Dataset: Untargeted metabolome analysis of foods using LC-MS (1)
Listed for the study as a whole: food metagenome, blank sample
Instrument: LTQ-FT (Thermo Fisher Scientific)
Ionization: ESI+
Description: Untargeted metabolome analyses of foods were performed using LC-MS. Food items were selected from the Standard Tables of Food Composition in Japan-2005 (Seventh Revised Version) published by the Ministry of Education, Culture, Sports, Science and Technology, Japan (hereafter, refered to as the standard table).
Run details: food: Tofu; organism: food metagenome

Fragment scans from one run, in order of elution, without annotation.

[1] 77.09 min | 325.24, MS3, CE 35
s [>50%]: 307.3089. m [10-50%]: 225.3188; 247.2611. w [<10%]: 95.0063; 135.1017; 169.1017; 171.0634; 200.8941; 211.0831; 269.3965.

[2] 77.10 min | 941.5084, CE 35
s [>50%]: 423.2545; 784.2640; 859.3304; 869.4457; 870.9062. m [10-50%]: 602.8928; 709.1292; 775.9247; 839.5134; 897.7574.

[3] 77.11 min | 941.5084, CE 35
s [>50%]: 354.3612; 513.4357; 697.8983; 699.4952. m [10-50%]: 675.4655; 813.9819; 864.0877; 868.3552; 892.6973; 933.5482.

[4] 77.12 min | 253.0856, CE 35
s [>50%]: 150.9735; 235.1350. m [10-50%]: 217.0955; 224.9983; 238.0288. w [<10%]: 151.9568; 161.1345; 168.9797; 197.0297; 211.1408.

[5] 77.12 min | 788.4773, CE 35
s [>50%]: 771.3752. m [10-50%]: 652.4596; 751.8864; 752.5686; 770.5996. w [<10%]: 269.1892; 630.5361; 670.4124; 683.3899; 727.1766.

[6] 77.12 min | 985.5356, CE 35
s [>50%]: 398.6171; 542.1467; 967.5886.

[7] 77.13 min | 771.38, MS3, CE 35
s [>50%]: 473.0972; 629.6392; 752.2659. m [10-50%]: 313.0485; 347.4098; 402.8285; 410.5018; 447.1535; 488.6050; 611.8917.

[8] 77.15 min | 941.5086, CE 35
s [>50%]: 423.2216; 607.3074; 635.8636; 699.7477. m [10-50%]: 741.5142; 769.5915; 798.5522; 826.4396; 886.3021; 907.1553.

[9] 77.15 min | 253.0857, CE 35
s [>50%]: 151.0313; 235.2285. m [10-50%]: 211.1481; 217.2117; 225.1553. w [<10%]: 129.0430; 135.1558; 165.0492; 197.0681; 238.0675.

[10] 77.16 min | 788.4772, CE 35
s [>50%]: 771.3768. m [10-50%]: 357.1293; 670.2591; 752.2446; 770.4662. w [<10%]: 343.3289; 611.8276; 626.6796; 629.7581; 667.2238.

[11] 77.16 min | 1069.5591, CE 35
s [>50%]: 748.6215; 1050.6642. m [10-50%]: 463.2014; 699.1903; 1033.2969. w [<10%]: 680.8661; 973.6594.

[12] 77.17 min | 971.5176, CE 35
s [>50%]: 293.1248; 799.5950; 872.8675; 917.3361; 927.4120; 941.9329; 954.7180. m [10-50%]: 469.2249; 744.7479; 814.3538.

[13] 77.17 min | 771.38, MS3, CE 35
s [>50%]: 485.2007; 507.3948; 579.6703; 629.5999; 753.5121. m [10-50%]: 269.0249; 339.1114; 463.1779; 611.4091; 751.9547.

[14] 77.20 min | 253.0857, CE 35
s [>50%]: 151.0319; 235.1016. m [10-50%]: 190.9680; 197.1019; 211.1918; 217.2397; 225.2661; 238.1041. w [<10%]: 111.1197; 185.1136.

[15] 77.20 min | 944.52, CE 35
s [>50%]: 621.9330; 908.1747; 926.5953. m [10-50%]: 304.7816; 631.0532; 766.2768; 801.8425; 813.5717; 817.5881; 828.5667.

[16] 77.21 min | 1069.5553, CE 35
s [>50%]: 906.9431; 979.2832. m [10-50%]: 696.6715; 725.5670; 980.5306; 1015.2694; 1065.0317.

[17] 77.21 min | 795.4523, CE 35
s [>50%]: 331.2419; 391.4660; 421.4879; 453.2618; 503.3917; 573.4739; 634.6014; 660.8926; 685.2155; 734.6452.

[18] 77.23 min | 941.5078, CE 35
s [>50%]: 657.0174; 784.5253. m [10-50%]: 789.4745; 815.6132.

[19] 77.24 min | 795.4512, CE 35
s [>50%]: 385.4733; 423.4282; 551.4262; 566.3218; 650.4081; 695.3062; 759.5932; 776.8215. m [10-50%]: 534.6560; 777.9019.

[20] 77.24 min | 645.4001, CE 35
s [>50%]: 295.0820; 386.2285; 581.2930; 625.3869. m [10-50%]: 439.2961; 628.4349.

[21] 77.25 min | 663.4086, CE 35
s [>50%]: 645.3542. m [10-50%]: 262.1115; 277.3318; 525.1897; 551.4340; 585.1205; 590.9725; 607.2946; 627.5376; 655.6208.

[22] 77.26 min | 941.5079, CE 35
s [>50%]: 462.9870; 629.5306; 668.6746.

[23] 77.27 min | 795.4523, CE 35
s [>50%]: 777.7169. m [10-50%]: 423.3809; 469.2292; 529.2156. w [<10%]: 594.7891; 783.1606.

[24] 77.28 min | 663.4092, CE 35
s [>50%]: 412.9812; 490.5751; 534.8105; 607.3430; 645.1569. m [10-50%]: 511.0588; 557.3542; 564.1573; 601.9028; 627.1453.

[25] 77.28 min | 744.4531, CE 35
s [>50%]: 727.2231. w [<10%]: 269.1615; 309.1414; 353.1338; 397.2090; 441.1896; 533.1574; 621.3697; 639.3715; 683.4415.

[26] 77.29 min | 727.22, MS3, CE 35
s [>50%]: 268.9969; 273.1043; 297.2669; 313.0016; 365.6803; 401.2263; 439.0411. m [10-50%]: 309.1172; 507.2383; 595.4048.

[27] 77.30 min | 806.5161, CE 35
s [>50%]: 788.2717. m [10-50%]: 418.1922; 628.7560; 629.6514; 646.3992; 724.4014; 743.7180; 752.5377; 770.5657; 771.6754.

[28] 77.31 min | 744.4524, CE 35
s [>50%]: 727.3968. m [10-50%]: 726.7755. w [<10%]: 265.1884; 269.2061; 401.0823; 489.0763; 533.2249; 623.3504; 639.5058; 683.2402.

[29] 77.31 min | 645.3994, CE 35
s [>50%]: 627.1922. m [10-50%]: 280.0988; 323.3571; 525.1929; 581.1508; 596.5586; 613.4736; 628.0945. w [<10%]: 504.7260; 603.8007.

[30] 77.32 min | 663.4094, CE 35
s [>50%]: 590.2295. m [10-50%]: 422.7054; 429.2808; 551.3156; 567.5824; 589.1999; 603.6919; 607.5497; 629.2509; 645.4389.

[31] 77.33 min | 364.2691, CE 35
s [>50%]: 181.0301; 346.3474. m [10-50%]: 134.9361; 141.1625; 346.9650.

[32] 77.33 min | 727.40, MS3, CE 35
s [>50%]: 235.0489; 265.0586; 269.2875; 308.9156; 359.0653; 489.1235; 532.6367; 683.3178. m [10-50%]: 357.0493; 665.2789.

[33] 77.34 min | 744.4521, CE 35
s [>50%]: 727.1931. w [<10%]: 269.2625; 299.0871; 313.0402; 397.1917; 447.2660; 489.2672; 623.3176; 683.5292; 708.8282.

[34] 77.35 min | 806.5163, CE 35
s [>50%]: 670.4411; 770.5129; 788.4349. m [10-50%]: 573.6210; 626.3799; 630.4031; 640.5178; 746.1433; 752.3740; 789.2387.

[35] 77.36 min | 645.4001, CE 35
s [>50%]: 405.3512; 609.1904; 627.0906. m [10-50%]: 553.3784; 581.1694; 585.5745; 607.6502; 613.3785; 626.1703; 628.3319.

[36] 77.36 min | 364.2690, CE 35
s [>50%]: 346.1559. m [10-50%]: 134.9585; 191.0919; 277.3051; 299.0749; 345.3050. w [<10%]: 241.0754; 266.1331; 295.1241; 318.2372.

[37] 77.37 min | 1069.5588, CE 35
s [>50%]: 696.1541; 809.0519; 904.7524; 918.3081; 997.1506; 1033.5521. m [10-50%]: 571.0245; 782.9778; 850.8025; 923.6213.

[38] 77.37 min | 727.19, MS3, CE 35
s [>50%]: 295.0883; 533.0128. m [10-50%]: 312.8496; 341.3369; 353.1810; 445.1842; 447.4429; 628.9457; 683.4492; 708.4576.

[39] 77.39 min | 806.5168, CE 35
s [>50%]: 752.7466; 769.8616; 770.5704; 788.4691. m [10-50%]: 489.6748; 646.4103; 707.9136; 783.3526; 783.9910; 789.3563.

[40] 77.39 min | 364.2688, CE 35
s [>50%]: 345.9516. m [10-50%]: 135.0547; 164.9016; 185.1882; 221.2003; 277.1015; 295.3625; 328.1402; 333.2309; 347.0305.

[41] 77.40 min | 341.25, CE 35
s [>50%]: 323.2916. w [<10%]: 135.0062; 247.1387; 305.2710.

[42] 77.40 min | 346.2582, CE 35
s [>50%]: 328.2433. m [10-50%]: 193.0292; 207.0247; 250.8784; 275.3000; 279.1984; 293.2215; 314.9202; 327.2128; 329.1057.

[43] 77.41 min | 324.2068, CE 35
s [>50%]: 268.1318. w [<10%]: 212.1158.

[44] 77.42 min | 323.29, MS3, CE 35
s [>50%]: 305.2762. m [10-50%]: 135.1438; 163.1274; 169.0994; 183.0331; 197.1030; 209.2752; 245.2188; 247.3041; 295.2723.

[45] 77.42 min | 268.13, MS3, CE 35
s [>50%]: 212.0439. w [<10%]: 252.0931.

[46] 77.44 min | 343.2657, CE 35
s [>50%]: 325.2309. w [<10%]: 307.2669.

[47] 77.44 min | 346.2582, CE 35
s [>50%]: 328.1698. m [10-50%]: 193.0758; 211.1589; 235.2456; 251.1535; 275.1637; 293.1429; 297.1482; 319.3347; 329.1021.

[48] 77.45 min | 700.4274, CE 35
s [>50%]: 683.2502. m [10-50%]: 539.4399. w [<10%]: 265.1035; 268.9991; 309.0327; 312.7829; 403.1246; 489.4343; 595.3011; 639.5130.

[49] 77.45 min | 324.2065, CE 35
s [>50%]: 268.2122. w [<10%]: 212.1633.

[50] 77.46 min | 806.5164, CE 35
s [>50%]: 355.3871; 501.5411; 645.7681; 727.1768; 752.1125; 753.6876; 788.8887; 789.6392. m [10-50%]: 450.3225; 606.9474.

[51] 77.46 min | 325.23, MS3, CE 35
s [>50%]: 307.2731. m [10-50%]: 184.8571; 225.0040; 247.3035. w [<10%]: 157.0131; 169.0900; 170.9903; 173.0111; 279.2148; 289.3384.

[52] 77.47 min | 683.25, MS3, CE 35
s [>50%]: 269.2046; 295.1683; 313.1931; 595.3156. m [10-50%]: 218.6405; 299.2338; 323.2285; 368.6759; 491.1613; 639.5418.

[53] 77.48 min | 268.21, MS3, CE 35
s [>50%]: 212.0530. w [<10%]: 252.1648.

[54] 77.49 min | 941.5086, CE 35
s [>50%]: 386.8681; 390.9722; 681.3341; 700.9888; 735.5300. m [10-50%]: 323.0526; 587.2751; 698.2028; 795.9632; 867.6798.

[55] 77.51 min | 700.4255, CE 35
s [>50%]: 683.3999. w [<10%]: 269.2136; 313.1968; 463.4475; 525.8511; 532.9594; 539.4955; 579.2590; 595.4582; 663.8455.

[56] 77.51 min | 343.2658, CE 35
s [>50%]: 325.2605. w [<10%]: 307.3453.

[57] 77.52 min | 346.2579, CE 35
s [>50%]: 275.1345; 328.2346. m [10-50%]: 285.2378; 286.3021; 293.3111; 297.2942; 310.2479; 311.1707; 315.1874; 329.1698.

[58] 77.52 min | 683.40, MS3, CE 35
s [>50%]: 255.1437; 269.0239; 358.9049; 445.2854; 595.6245; 639.5406. m [10-50%]: 308.9711; 343.2404; 403.2587; 488.9655.

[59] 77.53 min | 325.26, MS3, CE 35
s [>50%]: 307.2538. m [10-50%]: 225.2787; 247.2865. w [<10%]: 129.0089; 136.9718; 151.2351; 168.9013; 181.1291; 182.9946; 196.5339.

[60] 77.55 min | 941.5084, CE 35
s [>50%]: 642.5198; 699.4759; 820.4550; 887.3422; 906.0112; 922.8227. m [10-50%]: 541.2427; 685.5349; 767.0719; 784.4551.

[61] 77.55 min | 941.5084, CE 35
s [>50%]: 551.2994; 674.7224; 730.3942; 870.8145. m [10-50%]: 408.9775; 644.4780; 675.7460; 700.8707; 718.6880; 924.9940.

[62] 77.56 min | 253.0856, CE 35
s [>50%]: 151.0413; 235.1767. m [10-50%]: 210.8740; 217.1957; 225.1055; 238.1537. w [<10%]: 128.9867; 152.1221; 195.1040; 196.9669.

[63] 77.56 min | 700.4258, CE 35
s [>50%]: 683.4094. m [10-50%]: 682.7975. w [<10%]: 269.1168; 313.1886; 401.1735; 539.3708; 551.3179; 579.2010; 639.1915; 665.2086.

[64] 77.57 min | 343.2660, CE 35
s [>50%]: 325.2142. w [<10%]: 307.2372.

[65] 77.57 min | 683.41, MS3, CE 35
s [>50%]: 269.0958; 278.9249; 463.1939; 579.2057. m [10-50%]: 253.3887; 294.9924; 309.2957; 401.4528; 551.2419; 595.0712.

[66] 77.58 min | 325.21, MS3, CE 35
s [>50%]: 307.2501. m [10-50%]: 169.0759; 211.1192; 247.2211. w [<10%]: 135.1299; 151.0331; 191.1388; 209.2051; 229.1952; 251.2962.

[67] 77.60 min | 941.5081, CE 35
s [>50%]: 403.3129; 439.2651; 905.4870. m [10-50%]: 370.4143; 405.3271; 425.3459; 541.2098; 597.1627; 603.3675; 827.4157.

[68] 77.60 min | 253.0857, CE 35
s [>50%]: 151.0091; 235.1935. m [10-50%]: 81.0184; 147.0564; 165.0606; 211.2045; 217.0340; 225.0171; 232.0922; 238.0846.

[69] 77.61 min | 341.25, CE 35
s [>50%]: 323.2767. w [<10%]: 217.0806; 305.2386.

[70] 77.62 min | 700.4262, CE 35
s [>50%]: 683.3088. m [10-50%]: 684.3917. w [<10%]: 268.9908; 313.1294; 403.2784; 489.2108; 490.2535; 577.5760; 579.3057; 639.1846.

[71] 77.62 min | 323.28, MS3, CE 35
s [>50%]: 305.3430. m [10-50%]: 143.0740; 167.1044; 169.0583; 183.1605; 196.9648; 245.1131; 247.3520; 287.3375; 295.3756.

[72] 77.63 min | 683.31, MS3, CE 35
s [>50%]: 262.8448; 269.2261; 579.4283; 595.0920. m [10-50%]: 251.1385; 266.9823; 280.9943; 341.5514; 352.8547; 455.3993.

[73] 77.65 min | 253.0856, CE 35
s [>50%]: 150.9939; 235.1785. m [10-50%]: 197.1379; 211.0193; 217.1378; 225.1660; 238.1955. w [<10%]: 123.0968; 128.8593; 234.2729.

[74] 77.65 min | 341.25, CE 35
s [>50%]: 323.2563. w [<10%]: 247.0676; 305.2628.

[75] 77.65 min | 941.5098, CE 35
s [>50%]: 637.4435; 777.7658; 896.9704; 905.3522; 923.5606. m [10-50%]: 279.3484; 604.5098; 694.8252; 860.7429; 907.4835.

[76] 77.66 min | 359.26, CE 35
s [>50%]: 341.2683. m [10-50%]: 265.1726. w [<10%]: 135.1356; 247.1674; 250.2099; 270.7749; 306.3522; 313.1934; 315.2476; 317.8940.

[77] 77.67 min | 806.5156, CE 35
s [>50%]: 788.4920. m [10-50%]: 243.2104; 465.3099; 589.4578; 607.5616; 631.4987; 677.5338; 763.1620; 771.4880; 789.2524.

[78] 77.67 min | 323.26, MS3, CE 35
s [>50%]: 305.3852. m [10-50%]: 135.1821; 163.1598; 169.1611; 183.1083; 245.2274; 247.1768; 295.3292. w [<10%]: 155.0484; 185.0347.

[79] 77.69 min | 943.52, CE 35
s [>50%]: 630.2255. m [10-50%]: 469.6103.

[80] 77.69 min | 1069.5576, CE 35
s [>50%]: 394.7186; 434.1907. m [10-50%]: 429.2051; 541.2003; 609.4312; 839.0521.

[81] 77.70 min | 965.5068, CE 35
s [>50%]: 828.7727; 947.0285. m [10-50%]: 379.0185; 415.4255; 818.7426; 920.5558; 931.9122.

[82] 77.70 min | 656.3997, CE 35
s [>50%]: 639.2112. w [<10%]: 269.2426; 309.1915; 312.8198; 533.0106; 535.4059; 551.2868.

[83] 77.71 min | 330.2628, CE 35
s [>50%]: 213.0704; 295.1373. m [10-50%]: 193.0652; 195.0317; 197.1512; 218.2762; 252.0976; 254.0739; 312.2416; 312.9341.

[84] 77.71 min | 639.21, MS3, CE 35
s [>50%]: 535.0585. m [10-50%]: 223.2871; 268.9632; 297.0326; 299.2673; 313.1603; 444.8242; 491.2363; 551.1013; 601.7719.

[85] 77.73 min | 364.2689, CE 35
s [>50%]: 346.1397. m [10-50%]: 120.9832; 279.1468; 299.1807; 301.0361; 315.2819; 328.6817; 345.3222; 346.9881; 359.2131.

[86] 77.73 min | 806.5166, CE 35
s [>50%]: 788.3478. m [10-50%]: 520.9572; 645.1412; 652.7254; 672.4233; 752.5165; 764.1749; 770.3298. w [<10%]: 540.7578; 721.6737.

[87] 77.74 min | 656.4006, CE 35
s [>50%]: 639.1828. w [<10%]: 264.8594; 269.1864; 309.0627; 313.0916; 401.1772; 445.1528; 507.2580; 533.2702; 535.3336.

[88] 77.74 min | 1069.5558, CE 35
s [>50%]: 939.8782; 996.1244; 1050.4003. m [10-50%]: 630.8636; 753.6638; 859.7209; 921.8195; 1015.6482.

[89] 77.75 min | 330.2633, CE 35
s [>50%]: 195.0237; 213.0773; 312.1637; 313.1800. m [10-50%]: 202.0547; 236.8933; 256.1927; 281.2639; 295.0428; 298.9877.

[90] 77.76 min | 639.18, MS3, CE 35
s [>50%]: 551.2899. m [10-50%]: 265.0455; 279.3805; 313.2414; 357.0193; 397.2970; 401.1609; 491.3832; 533.2930; 595.5634.

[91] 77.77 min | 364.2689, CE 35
s [>50%]: 346.1450. m [10-50%]: 120.9854; 212.2312; 219.0864; 235.1479; 272.8931; 277.0437; 318.2996; 328.9025; 347.0288.

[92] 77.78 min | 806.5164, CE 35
s [>50%]: 670.5629; 788.3527. m [10-50%]: 535.3043; 633.0746; 668.3725; 722.5711; 752.6670; 769.7242; 770.5737; 787.2665.

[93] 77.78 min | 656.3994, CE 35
s [>50%]: 639.2424. w [<10%]: 269.2495; 313.1738; 489.1510; 535.2690; 551.2065; 595.2796.

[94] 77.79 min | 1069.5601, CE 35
s [>50%]: 972.6398; 1033.7706. m [10-50%]: 845.7477; 1051.5114. w [<10%]: 930.8199.

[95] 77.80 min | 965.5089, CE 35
s [>50%]: 507.3009; 946.9731. m [10-50%]: 396.0253; 445.3324; 489.4113; 819.5422; 831.7366; 843.6856; 887.8466; 947.6731.

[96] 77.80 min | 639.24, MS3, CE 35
s [>50%]: 595.2997. m [10-50%]: 223.2141; 251.1248; 265.0464; 294.8116; 315.0550; 343.2233; 357.2145; 402.9587; 445.3165.

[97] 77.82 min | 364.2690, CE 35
s [>50%]: 346.1558. m [10-50%]: 127.1598; 328.8920; 333.0759. w [<10%]: 123.0020; 151.1423; 187.9414; 198.8798; 211.0808; 354.9210.

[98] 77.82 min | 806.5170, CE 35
s [>50%]: 769.8428; 788.4861. m [10-50%]: 629.0287; 669.5375; 670.4368; 686.3450; 752.3246; 763.5058; 774.0489; 787.4980.

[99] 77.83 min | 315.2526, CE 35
s [>50%]: 297.1478. m [10-50%]: 279.1610. w [<10%]: 186.8804.

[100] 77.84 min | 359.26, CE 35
s [>50%]: 341.3317. m [10-50%]: 251.2332. w [<10%]: 120.9740; 187.2098; 233.1702; 310.2806; 323.2927; 328.0507.

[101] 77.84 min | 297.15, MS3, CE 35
s [>50%]: 279.2529. w [<10%]: 243.0496; 261.2840.

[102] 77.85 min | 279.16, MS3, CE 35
s [>50%]: 261.2575. m [10-50%]: 95.0588; 164.9913; 177.2496; 186.9430; 195.1582; 223.0258; 243.2050. w [<10%]: 151.0950; 209.1906.

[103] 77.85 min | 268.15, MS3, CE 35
s [>50%]: 212.0562. w [<10%]: 252.1429.

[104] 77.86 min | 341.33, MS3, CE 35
s [>50%]: 323.2913. m [10-50%]: 233.2230; 251.2289. w [<10%]: 158.9642; 181.1496; 229.2501; 231.2078; 246.8237; 249.1233; 297.2769.

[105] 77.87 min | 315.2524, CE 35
s [>50%]: 297.1571. m [10-50%]: 279.2113. w [<10%]: 169.1994; 187.0732.

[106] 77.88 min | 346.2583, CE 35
s [>50%]: 328.3435. m [10-50%]: 191.1242; 275.2236; 279.0606; 293.1460; 295.1037; 297.0739; 311.0472; 315.0980; 329.2921.

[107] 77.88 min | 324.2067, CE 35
s [>50%]: 268.1516. w [<10%]: 212.1293.

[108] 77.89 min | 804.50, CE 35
s [>50%]: 668.5093; 768.3080; 786.3973. m [10-50%]: 545.5023; 627.5443; 750.5037. w [<10%]: 505.3681; 628.5668; 645.8244; 686.3549.

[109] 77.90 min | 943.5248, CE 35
s [>50%]: 309.2386; 415.8083; 778.3425; 786.8596; 879.2479; 925.7575. m [10-50%]: 555.5720; 768.1683; 797.0652; 899.8584.

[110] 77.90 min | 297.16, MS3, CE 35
s [>50%]: 279.1907. w [<10%]: 243.1877; 261.2669.

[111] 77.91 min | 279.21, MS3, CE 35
s [>50%]: 243.2017; 261.3305. m [10-50%]: 149.1708; 163.1262; 165.1541; 177.1371; 179.2036; 187.0883; 209.1591; 233.3566.

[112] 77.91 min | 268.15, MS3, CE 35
s [>50%]: 212.0580. w [<10%]: 252.1194.

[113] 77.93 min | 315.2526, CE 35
s [>50%]: 297.1152. m [10-50%]: 279.1674. w [<10%]: 169.0261; 186.9359.

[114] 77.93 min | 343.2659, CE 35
s [>50%]: 325.2572. w [<10%]: 307.3026.

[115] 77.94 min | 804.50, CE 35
s [>50%]: 668.5241; 768.4136; 786.3748. m [10-50%]: 750.4292. w [<10%]: 545.4185; 627.5547; 628.5929; 645.4932; 686.3403; 787.0923.

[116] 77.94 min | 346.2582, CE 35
s [>50%]: 293.2523; 295.3102; 328.2586; 329.1279. m [10-50%]: 211.1318; 264.8956; 296.9062; 310.2756; 310.9561; 315.1395.

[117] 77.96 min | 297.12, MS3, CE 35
s [>50%]: 279.2562. w [<10%]: 261.2231.

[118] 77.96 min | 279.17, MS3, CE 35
s [>50%]: 261.2154. m [10-50%]: 147.0847; 165.0948; 167.2295; 173.0214; 179.0243; 233.0783; 243.2053. w [<10%]: 150.9814; 223.1037.
